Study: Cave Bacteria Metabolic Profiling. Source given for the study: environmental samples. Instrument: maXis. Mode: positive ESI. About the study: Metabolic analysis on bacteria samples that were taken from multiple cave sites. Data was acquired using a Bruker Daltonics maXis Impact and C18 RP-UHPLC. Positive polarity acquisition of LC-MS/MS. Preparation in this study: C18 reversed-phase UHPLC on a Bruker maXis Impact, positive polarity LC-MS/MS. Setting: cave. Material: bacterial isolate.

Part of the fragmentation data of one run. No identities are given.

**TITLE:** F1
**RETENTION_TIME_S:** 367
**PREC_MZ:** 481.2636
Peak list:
110.980 / 116
173.980 / 120
178.126 / 113
200.258 / 111
215.111 / 120
223.144 / 106
234.083 / 111
265.137 / 116
269.091 / 121
271.067 / 123
321.211 / 113
326.095 / 104
336.168 / 113
339.240 / 104
384.100 / 113
386.263 / 106
390.321 / 108
415.697 / 104
429.063 / 106
441.150 / 172
479.129 / 118
481.265 / 1000

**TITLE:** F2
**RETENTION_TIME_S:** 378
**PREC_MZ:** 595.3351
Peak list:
199.000 / 84
213.055 / 125
256.890 / 96
261.081 / 88
315.168 / 104
317.146 / 678
317.186 / 114
318.146 / 86
319.196 / 91
319.279 / 86
335.155 / 1000
336.157 / 453
337.153 / 98
337.208 / 125
338.213 / 90
353.165 / 542
354.170 / 263
483.225 / 117
539.256 / 97
539.283 / 152
540.270 / 103
595.330 / 260

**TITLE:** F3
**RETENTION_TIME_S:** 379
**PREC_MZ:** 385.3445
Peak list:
84.082 / 929
85.081 / 185
98.059 / 161
109.063 / 205
118.088 / 183
121.064 / 168
129.103 / 216
130.089 / 1000
131.108 / 183
147.114 / 344
148.139 / 161
167.079 / 152
201.021 / 148
201.057 / 172
215.065 / 159
220.096 / 155
257.095 / 181
259.164 / 159
274.155 / 150
322.305 / 280
359.246 / 150
385.349 / 640

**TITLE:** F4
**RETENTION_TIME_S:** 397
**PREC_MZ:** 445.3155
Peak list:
97.099 / 61
97.967 / 86
117.000 / 70
152.948 / 71
161.990 / 59
164.932 / 60
164.981 / 64
173.017 / 74
179.075 / 77
195.088 / 71
200.053 / 66
211.105 / 70
219.124 / 61
239.088 / 62
249.116 / 64
272.952 / 60
275.088 / 78
331.222 / 59
341.235 / 127
357.237 / 63
362.244 / 65
445.313 / 1000

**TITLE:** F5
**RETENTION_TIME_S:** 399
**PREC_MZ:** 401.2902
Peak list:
124.960 / 104
130.091 / 80
146.097 / 83
165.050 / 82
173.006 / 89
194.974 / 80
197.134 / 77
211.153 / 77
229.164 / 81
268.147 / 83
276.894 / 79
283.270 / 175
296.297 / 517
296.349 / 79
297.302 / 274
308.096 / 77
322.083 / 80
322.119 / 85
339.224 / 147
358.239 / 76
361.174 / 79
401.290 / 1000

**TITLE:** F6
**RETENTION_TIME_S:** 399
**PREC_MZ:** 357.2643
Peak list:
78.011 / 88
107.066 / 73
109.099 / 92
110.978 / 97
122.970 / 73
137.063 / 77
149.064 / 74
165.055 / 81
171.119 / 80
192.092 / 84
209.058 / 78
223.090 / 76
232.089 / 76
263.102 / 89
295.204 / 78
297.102 / 88
313.209 / 78
319.198 / 175
327.385 / 88
331.042 / 74
337.212 / 160
357.263 / 1000

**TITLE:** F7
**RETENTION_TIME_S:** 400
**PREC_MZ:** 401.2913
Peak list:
105.070 / 48
106.070 / 48
107.092 / 56
133.067 / 82
176.990 / 52
251.087 / 47
283.263 / 127
284.268 / 84
296.253 / 64
296.300 / 188
296.334 / 47
297.345 / 47
309.110 / 51
321.218 / 62
322.212 / 56
325.141 / 72
335.196 / 66
339.225 / 51
340.306 / 57
357.249 / 99
398.806 / 47
401.287 / 1000

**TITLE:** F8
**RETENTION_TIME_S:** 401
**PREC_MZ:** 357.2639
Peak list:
103.076 / 157
121.101 / 113
128.148 / 138
131.086 / 130
138.086 / 117
139.074 / 128
162.843 / 155
165.060 / 115
177.975 / 126
187.111 / 115
190.997 / 117
199.033 / 134
199.974 / 115
215.059 / 117
241.041 / 143
262.142 / 151
289.764 / 134
304.140 / 128
313.198 / 128
319.199 / 262
337.205 / 200
357.262 / 1000

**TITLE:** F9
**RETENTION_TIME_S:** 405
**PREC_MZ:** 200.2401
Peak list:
47.914 / 8
71.941 / 8
85.944 / 7
96.099 / 8
96.939 / 8
96.956 / 9
113.117 / 8
113.984 / 8
114.130 / 27
115.075 / 8
115.957 / 8
116.144 / 244
117.148 / 24
127.005 / 12
142.971 / 7
154.051 / 7
154.071 / 7
155.079 / 8
182.944 / 7
183.116 / 8
190.073 / 8
200.239 / 1000

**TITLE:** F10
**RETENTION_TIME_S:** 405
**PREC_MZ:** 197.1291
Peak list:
68.060 / 227
77.045 / 259
78.986 / 199
84.960 / 199
102.951 / 207
106.019 / 170
106.068 / 176
112.032 / 227
114.090 / 188
116.145 / 1000
121.091 / 193
128.966 / 173
135.092 / 347
146.972 / 185
149.130 / 193
151.092 / 179
154.074 / 494
157.064 / 168
159.100 / 173
173.082 / 193
175.920 / 230
183.108 / 264

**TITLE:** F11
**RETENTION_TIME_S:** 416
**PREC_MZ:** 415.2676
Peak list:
84.081 / 234
85.080 / 165
91.052 / 141
93.033 / 181
119.092 / 196
130.095 / 148
136.094 / 141
139.079 / 148
147.122 / 262
155.070 / 158
173.048 / 139
211.129 / 154
248.013 / 152
263.099 / 139
273.175 / 154
297.287 / 154
317.116 / 162
331.219 / 264
337.207 / 245
373.183 / 165
377.894 / 150
415.267 / 1000

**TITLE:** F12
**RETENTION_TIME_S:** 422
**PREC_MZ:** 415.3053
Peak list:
73.926 / 30
107.084 / 30
115.052 / 30
119.089 / 47
133.067 / 29
189.134 / 28
198.959 / 31
200.242 / 30
231.107 / 32
237.061 / 33
270.250 / 29
293.067 / 34
295.201 / 62
313.205 / 34
321.214 / 30
331.212 / 79
331.915 / 33
335.170 / 32
339.228 / 40
356.246 / 30
412.123 / 29
415.305 / 1000

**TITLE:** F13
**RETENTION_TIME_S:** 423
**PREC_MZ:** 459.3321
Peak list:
136.122 / 39
138.052 / 33
142.133 / 34
143.121 / 34
149.101 / 33
206.052 / 34
206.095 / 39
218.107 / 39
236.942 / 35
249.100 / 35
253.180 / 34
271.323 / 36
322.309 / 46
337.197 / 43
339.263 / 54
343.026 / 35
344.006 / 37
389.697 / 35
437.214 / 33
441.426 / 39
457.300 / 38
459.331 / 1000

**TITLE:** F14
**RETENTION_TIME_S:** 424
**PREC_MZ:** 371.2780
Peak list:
93.074 / 76
107.088 / 102
109.104 / 120
119.095 / 62
121.106 / 62
147.118 / 80
159.116 / 62
165.096 / 69
170.109 / 70
189.167 / 102
190.141 / 63
198.115 / 61
201.010 / 66
205.051 / 59
246.119 / 76
250.014 / 58
252.049 / 62
255.077 / 73
324.327 / 186
369.288 / 65
369.385 / 64
371.281 / 1000

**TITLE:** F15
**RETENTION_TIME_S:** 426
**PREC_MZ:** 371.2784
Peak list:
105.070 / 66
108.086 / 57
110.106 / 79
121.101 / 92
130.068 / 54
135.120 / 67
145.991 / 57
147.117 / 101
167.012 / 60
186.006 / 56
198.134 / 59
256.934 / 72
259.039 / 56
271.064 / 62
274.715 / 60
286.115 / 56
291.272 / 60
315.151 / 55
324.329 / 141
369.303 / 63
369.380 / 70
371.280 / 1000

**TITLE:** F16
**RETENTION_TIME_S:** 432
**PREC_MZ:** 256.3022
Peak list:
117.974 / 71
132.082 / 62
138.049 / 61
142.057 / 87
142.161 / 62
144.176 / 161
145.185 / 153
146.058 / 104
154.015 / 96
161.050 / 61
165.981 / 76
172.211 / 72
173.060 / 96
175.112 / 70
177.019 / 66
181.919 / 77
184.213 / 80
186.224 / 189
202.970 / 81
212.916 / 66
231.037 / 77
256.301 / 1000

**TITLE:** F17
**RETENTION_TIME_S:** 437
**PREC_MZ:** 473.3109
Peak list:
95.964 / 36
97.095 / 38
107.055 / 43
133.085 / 39
135.126 / 40
142.949 / 35
190.133 / 35
190.166 / 41
198.030 / 35
213.130 / 43
214.038 / 37
227.059 / 36
236.172 / 61
264.154 / 39
331.262 / 36
354.230 / 37
357.226 / 55
410.835 / 35
425.107 / 37
427.319 / 52
437.337 / 44
473.312 / 1000

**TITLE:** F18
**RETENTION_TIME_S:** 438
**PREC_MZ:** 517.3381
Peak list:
101.066 / 88
111.970 / 72
116.047 / 74
170.926 / 91
172.082 / 81
173.079 / 79
211.069 / 71
235.008 / 71
252.061 / 74
254.129 / 86
269.273 / 71
316.082 / 86
319.118 / 81
322.843 / 84
327.248 / 74
339.255 / 109
350.182 / 76
356.793 / 84
357.218 / 80
409.197 / 79
445.829 / 86
517.338 / 1000

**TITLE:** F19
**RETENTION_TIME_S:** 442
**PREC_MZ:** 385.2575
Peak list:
96.091 / 49
96.972 / 54
97.066 / 52
119.089 / 47
136.122 / 46
146.997 / 47
164.152 / 50
166.886 / 48
170.958 / 52
210.154 / 62
222.936 / 55
229.095 / 47
241.026 / 46
260.064 / 55
272.148 / 47
291.154 / 49
298.028 / 49
336.847 / 48
342.297 / 51
383.226 / 141
383.313 / 56
385.258 / 1000

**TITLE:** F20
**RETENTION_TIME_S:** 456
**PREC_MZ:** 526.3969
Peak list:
89.060 / 939
123.043 / 877
133.081 / 1000
135.095 / 939
144.939 / 704
154.958 / 806
205.156 / 704
221.141 / 653
235.091 / 653
250.942 / 704
253.122 / 704
258.029 / 725
306.912 / 673
327.210 / 888
340.145 / 673
351.139 / 663
365.197 / 663
389.246 / 806
463.837 / 663
477.824 / 643
481.382 / 653
500.197 / 643

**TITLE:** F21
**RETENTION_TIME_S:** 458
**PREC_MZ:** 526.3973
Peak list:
89.060 / 417
114.137 / 494
115.966 / 545
117.097 / 429
123.118 / 423
133.090 / 1000
177.112 / 410
215.998 / 423
231.085 / 391
243.232 / 532
265.956 / 391
268.093 / 410
286.007 / 442
294.971 / 397
311.200 / 404
327.201 / 506
332.084 / 391
343.206 / 628
481.382 / 462
523.303 / 404
523.358 / 455
524.250 / 417

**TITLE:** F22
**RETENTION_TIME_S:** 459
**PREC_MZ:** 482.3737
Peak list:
95.084 / 500
122.112 / 545
133.087 / 1000
136.933 / 773
140.034 / 455
150.132 / 545
179.115 / 477
182.082 / 447
195.127 / 500
197.069 / 500
227.099 / 455
243.232 / 864
244.242 / 545
253.186 / 455
287.259 / 523
301.138 / 500
345.164 / 462
377.832 / 470
425.206 / 500
437.344 / 985
475.910 / 485
479.452 / 485

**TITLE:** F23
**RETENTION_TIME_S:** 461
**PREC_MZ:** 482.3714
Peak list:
85.100 / 411
89.061 / 993
103.074 / 521
133.087 / 939
134.087 / 445
143.123 / 397
149.099 / 438
162.055 / 425
205.052 / 431
211.136 / 486
216.084 / 459
216.110 / 445
235.964 / 445
258.055 / 411
259.145 / 486
261.206 / 528
264.122 / 438
283.189 / 1000
342.187 / 548
343.225 / 630
392.158 / 418
421.350 / 411

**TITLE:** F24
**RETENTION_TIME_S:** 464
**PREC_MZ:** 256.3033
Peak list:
105.070 / 68
113.137 / 73
117.069 / 65
142.084 / 80
144.177 / 202
145.170 / 63
149.045 / 101
155.035 / 70
158.971 / 63
159.932 / 68
172.211 / 67
175.093 / 65
175.903 / 64
178.113 / 81
186.225 / 162
187.228 / 60
197.143 / 60
200.243 / 59
211.897 / 63
212.916 / 63
242.154 / 65
256.303 / 1000

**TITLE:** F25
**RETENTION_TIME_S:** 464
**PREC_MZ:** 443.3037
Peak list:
62.057 / 35
96.093 / 35
102.058 / 36
133.009 / 37
135.090 / 39
146.066 / 32
167.089 / 34
173.106 / 40
191.107 / 121
195.113 / 43
200.236 / 50
209.108 / 33
231.125 / 35
265.228 / 36
319.187 / 37
320.306 / 34
326.128 / 44
338.195 / 36
341.217 / 41
421.983 / 35
441.219 / 48
443.303 / 1000

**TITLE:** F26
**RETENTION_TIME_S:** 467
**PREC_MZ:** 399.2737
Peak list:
81.069 / 50
89.058 / 56
97.052 / 47
98.981 / 45
132.053 / 41
142.947 / 41
169.101 / 45
174.981 / 39
187.996 / 40
207.097 / 40
213.046 / 64
215.041 / 42
272.972 / 45
279.320 / 39
285.113 / 63
296.298 / 42
297.305 / 85
313.206 / 38
343.226 / 56
352.795 / 44
397.239 / 100
399.274 / 1000

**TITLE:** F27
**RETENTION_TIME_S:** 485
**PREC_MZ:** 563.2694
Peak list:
79.068 / 92
87.046 / 38
89.060 / 53
97.070 / 34
99.084 / 36
118.100 / 33
123.085 / 32
175.134 / 45
253.981 / 33
270.320 / 40
271.319 / 39
291.221 / 33
294.041 / 41
298.358 / 35
344.198 / 32
359.073 / 37
431.212 / 32
504.257 / 73
515.165 / 34
530.234 / 33
561.357 / 53
563.270 / 1000

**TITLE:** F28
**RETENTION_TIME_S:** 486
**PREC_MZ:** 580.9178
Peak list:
89.066 / 324
117.091 / 840
144.072 / 362
165.096 / 329
211.101 / 559
229.057 / 310
270.307 / 390
271.326 / 432
305.963 / 394
316.865 / 314
331.213 / 338
331.245 / 338
344.220 / 357
351.252 / 319
371.256 / 517
372.259 / 319
389.254 / 324
447.290 / 343
505.335 / 1000
562.646 / 357
563.372 / 380
564.377 / 357

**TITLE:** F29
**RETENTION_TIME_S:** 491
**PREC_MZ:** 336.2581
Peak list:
51.069 / 43
107.085 / 45
108.124 / 43
110.107 / 43
114.973 / 41
127.111 / 41
128.985 / 51
152.112 / 96
163.011 / 43
163.153 / 43
164.121 / 41
195.092 / 144
195.136 / 46
197.090 / 43
199.042 / 50
224.131 / 1000
225.135 / 155
226.136 / 42
229.054 / 48
260.209 / 46
280.106 / 41
336.256 / 355

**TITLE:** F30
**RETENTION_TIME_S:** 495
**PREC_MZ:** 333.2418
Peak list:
94.068 / 97
95.088 / 311
111.081 / 96
135.046 / 96
149.021 / 100
150.096 / 119
151.076 / 96
152.111 / 159
167.869 / 105
183.036 / 96
185.880 / 96
194.086 / 185
196.859 / 96
219.875 / 99
223.281 / 104
224.129 / 1000
228.107 / 181
229.887 / 108
275.860 / 107
293.938 / 115
296.302 / 102
307.014 / 115
